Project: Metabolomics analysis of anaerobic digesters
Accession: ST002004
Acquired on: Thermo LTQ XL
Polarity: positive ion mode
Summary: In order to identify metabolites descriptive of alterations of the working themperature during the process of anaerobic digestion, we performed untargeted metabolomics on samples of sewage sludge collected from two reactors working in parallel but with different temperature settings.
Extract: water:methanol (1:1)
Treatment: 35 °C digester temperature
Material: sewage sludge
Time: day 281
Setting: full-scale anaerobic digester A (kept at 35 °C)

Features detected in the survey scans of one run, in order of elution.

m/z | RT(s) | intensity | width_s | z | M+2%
279.038 | 884 | 8.5e3 | 12 | - | -
207.159 | 884 | 8.3e3 | 14 | - | -
98.975 | 885 | 6.5e4 | 8 | - | -
64.016 | 885 | 1.8e4 | 7 | - | -
82.026 | 885 | 1.6e4 | 9 | - | -
398.976 | 885 | 1.1e4 | 7 | - | -
243.287 | 885 | 9.6e3 | 8 | - | -
377.007 | 886 | 5.7e4 | 20 | - | -
81.987 | 886 | 3.6e4 | 26 | - | -
202.027 | 886 | 2.7e4 | 32 | - | -
167.110 | 886 | 1.4e4 | 38 | - | -
197.960 | 886 | 1.3e4 | 35 | - | -
192.544 | 886 | 1.2e4 | 25 | - | -
330.897 | 886 | 1.1e4 | 20 | - | -
290.512 | 886 | 1.1e4 | 13 | - | -
239.106 | 886 | 1.1e4 | 20 | - | -
163.132 | 886 | 1.1e4 | 20 | - | -
567.327 | 886 | 9.4e3 | 5 | - | -
320.523 | 886 | 9.2e3 | 16 | - | -
200.018 | 887 | 5.6e4 | 11 | - | -
512.929 | 887 | 1.3e4 | 14 | - | -
181.981 | 887 | 1.1e4 | 14 | - | -
369.507 | 887 | 8.4e3 | 9 | - | -
200.042 | 889 | 2.4e4 | 14 | - | -
107.030 | 889 | 1.7e4 | 28 | - | -
164.123 | 889 | 1.6e4 | 12 | - | -
158.002 | 889 | 8.9e3 | 14 | - | -
217.049 | 890 | 5.6e4 | 54 | - | -
325.073 | 890 | 1.9e4 | 15 | - | -
256.953 | 890 | 1.7e4 | 15 | - | -
219.022 | 890 | 1.5e4 | 8 | - | -
274.273 | 890 | 1.0e4 | 4 | - | -
184.062 | 890 | 9.6e3 | 9 | - | -
339.971 | 890 | 9.2e3 | 23 | - | -
274.975 | 890 | 7.9e3 | 11 | - | -
287.116 | 890 | 9.2e4 | 15 | - | -
200.027 | 890 | 7.1e4 | 20 | - | -
286.119 | 890 | 3.1e4 | 4 | - | -
201.020 | 890 | 1.5e4 | 27 | - | -
164.125 | 890 | 9.2e3 | 11 | - | -
165.109 | 891 | 3.2e5 | 59 | - | -
164.104 | 891 | 3.2e4 | 12 | - | -
219.036 | 891 | 3.1e4 | 53 | - | -
307.488 | 891 | 2.2e4 | 59 | - | -
436.944 | 891 | 1.3e4 | 41 | - | -
256.973 | 892 | 8.6e4 | 91 | - | -
279.159 | 892 | 2.7e4 | 9 | - | -
255.989 | 892 | 2.2e4 | 21 | - | -
256.946 | 892 | 1.8e4 | 17 | - | -
261.047 | 892 | 1.5e4 | 66 | - | -
139.986 | 892 | 9.0e3 | 10 | - | -
153.090 | 893 | 1.2e4 | 12 | - | -
98.975 | 894 | 5.8e4 | 8 | - | -
168.122 | 894 | 1.0e4 | 15 | - | -
220.021 | 895 | 3.6e4 | 56 | - | -
474.974 | 895 | 3.3e4 | 37 | - | -
158.985 | 895 | 2.8e4 | 7 | - | -
164.120 | 895 | 1.7e4 | 9 | - | -
197.955 | 895 | 1.4e4 | 53 | - | -
208.990 | 895 | 9.9e3 | 4 | - | -
358.012 | 896 | 3.4e4 | 26 | - | -
164.120 | 896 | 1.9e4 | 16 | - | -
301.984 | 896 | 1.7e4 | 18 | - | -
139.989 | 896 | 1.4e4 | 30 | - | -
139.990 | 896 | 1.4e4 | 37 | - | -
259.060 | 896 | 1.3e4 | 30 | - | -
398.988 | 896 | 9.7e3 | 12 | - | -
411.322 | 896 | 9.6e3 | 10 | - | -
324.061 | 896 | 9.5e3 | 7 | - | -
198.483 | 896 | 8.1e3 | 4 | - | -
104.992 | 897 | 4.0e4 | 19 | - | -
147.112 | 897 | 2.6e4 | 27 | - | -
228.493 | 897 | 2.0e4 | 13 | - | -
200.042 | 897 | 1.4e4 | 9 | - | -
212.086 | 897 | 1.3e4 | 12 | - | -
268.102 | 897 | 1.1e4 | 12 | - | -
144.981 | 898 | 3.0e4 | 25 | - | -
262.042 | 898 | 1.6e4 | 19 | - | -
199.941 | 898 | 1.2e4 | 59 | - | -
391.225 | 898 | 9.8e3 | 7 | - | -
223.006 | 898 | 8.6e3 | 7 | - | -
294.929 | 898 | 3.6e4 | 87 | - | -
124.086 | 898 | 1.5e4 | 78 | - | -
355.944 | 898 | 9.6e3 | 7 | - | -
98.965 | 898 | 8.4e3 | 42 | - | -
237.978 | 899 | 2.3e4 | 35 | - | -
198.950 | 899 | 2.2e4 | 23 | - | -
146.094 | 900 | 2.1e4 | 46 | - | -
207.159 | 900 | 1.0e4 | 11 | - | -
164.089 | 900 | 9.6e3 | 5 | - | -
200.028 | 901 | 4.6e4 | 4 | - | -
140.005 | 901 | 1.1e4 | 8 | - | -
326.068 | 901 | 9.7e3 | 5 | - | -
98.975 | 902 | 5.2e4 | 4 | - | -
178.125 | 902 | 3.2e4 | 80 | - | -
200.036 | 902 | 1.2e4 | 7 | - | -
420.280 | 902 | 1.2e4 | 21 | - | -
219.012 | 902 | 1.0e4 | 7 | - | -
130.058 | 902 | 8.8e3 | 10 | - | -
420.970 | 902 | 8.7e3 | 5 | - | -
